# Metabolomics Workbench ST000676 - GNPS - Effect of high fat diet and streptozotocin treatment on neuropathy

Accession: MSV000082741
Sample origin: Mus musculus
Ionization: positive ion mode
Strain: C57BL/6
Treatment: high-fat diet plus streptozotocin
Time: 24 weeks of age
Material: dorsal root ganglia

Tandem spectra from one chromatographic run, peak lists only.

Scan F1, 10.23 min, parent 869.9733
853.722 Th / 156; 851.846 Th / 702; 792.553 Th / 151; 599.490 Th / 131; 590.651 Th / 130; 582.564 Th / 452; 582.545 Th / 323; 581.544 Th / 999; 580.538 Th / 708; 572.484 Th / 608; 522.602 Th / 122; 207.997 Th / 116; 184.075 Th / 363

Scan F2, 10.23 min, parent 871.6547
855.747 Th / 603; 855.710 Th / 124; 854.724 Th / 453; 686.630 Th / 191; 686.592 Th / 135; 602.520 Th / 149; 601.523 Th / 313; 600.544 Th / 119; 600.505 Th / 386; 599.502 Th / 810; 598.483 Th / 280; 577.531 Th / 210; 575.503 Th / 999; 574.509 Th / 136; 574.488 Th / 414; 573.484 Th / 801; 572.487 Th / 221; 552.495 Th / 182; 550.495 Th / 206; 549.493 Th / 150; 522.588 Th / 111; 184.074 Th / 141

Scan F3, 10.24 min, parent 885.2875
885.290 Th / 999; 857.752 Th / 236; 849.734 Th / 82; 612.896 Th / 156; 612.872 Th / 197; 603.518 Th / 95; 602.558 Th / 69; 601.527 Th / 120; 599.528 Th / 129; 599.502 Th / 103; 590.521 Th / 68; 589.499 Th / 136; 588.503 Th / 68; 587.511 Th / 93; 581.844 Th / 134; 581.824 Th / 117; 580.826 Th / 581; 579.533 Th / 160; 577.505 Th / 151; 575.497 Th / 118; 564.518 Th / 233; 563.508 Th / 334

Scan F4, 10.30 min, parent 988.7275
944.726 Th / 48; 930.759 Th / 489; 928.742 Th / 108; 906.763 Th / 64; 903.741 Th / 999

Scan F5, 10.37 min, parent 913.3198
913.320 Th / 999; 896.767 Th / 15; 895.766 Th / 18; 616.546 Th / 31; 615.533 Th / 42; 613.890 Th / 51; 613.525 Th / 12; 612.886 Th / 113; 611.880 Th / 148; 610.871 Th / 261; 609.864 Th / 297; 608.859 Th / 269; 607.855 Th / 21; 600.511 Th / 17; 599.506 Th / 17

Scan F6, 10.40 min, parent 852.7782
852.782 Th / 999; 817.638 Th / 22; 581.527 Th / 20; 580.537 Th / 20; 580.515 Th / 16; 579.523 Th / 224; 578.510 Th / 201; 577.514 Th / 147; 576.509 Th / 50; 575.506 Th / 15; 555.505 Th / 34; 554.513 Th / 84; 553.510 Th / 92; 552.524 Th / 22; 552.501 Th / 49; 551.504 Th / 84; 550.505 Th / 12; 537.629 Th / 16; 536.615 Th / 64

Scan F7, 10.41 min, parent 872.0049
855.752 Th / 291; 687.612 Th / 609; 686.614 Th / 764; 603.530 Th / 652; 601.516 Th / 395; 593.677 Th / 809; 593.634 Th / 243; 577.525 Th / 159; 575.518 Th / 836; 575.479 Th / 557; 574.489 Th / 756; 573.497 Th / 795; 573.462 Th / 318; 551.498 Th / 78; 536.614 Th / 999; 184.076 Th / 338; 184.062 Th / 354

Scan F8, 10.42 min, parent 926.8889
909.789 Th / 509; 891.773 Th / 42; 629.549 Th / 707; 627.533 Th / 767; 605.538 Th / 56; 604.536 Th / 56; 603.533 Th / 92; 601.517 Th / 621; 599.501 Th / 152; 536.611 Th / 999

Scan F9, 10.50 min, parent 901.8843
884.776 Th / 442; 866.764 Th / 65; 628.536 Th / 93; 606.550 Th / 72; 604.535 Th / 723; 603.533 Th / 451; 602.520 Th / 999; 601.517 Th / 691; 600.505 Th / 201; 599.502 Th / 105; 578.522 Th / 68

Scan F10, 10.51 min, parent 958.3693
958.373 Th / 999; 954.723 Th / 28; 856.730 Th / 29; 675.531 Th / 51; 88.114 Th / 35; 59.064 Th / 45

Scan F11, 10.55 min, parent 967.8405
967.837 Th / 999; 931.768 Th / 54; 909.775 Th / 118; 907.776 Th / 219; 882.760 Th / 942

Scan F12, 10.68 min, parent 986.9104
986.902 Th / 999; 983.761 Th / 15; 983.639 Th / 20; 885.758 Th / 59; 604.563 Th / 16; 603.546 Th / 50; 601.520 Th / 18; 591.533 Th / 62; 328.359 Th / 41; 114.096 Th / 5; 102.127 Th / 72; 88.115 Th / 32
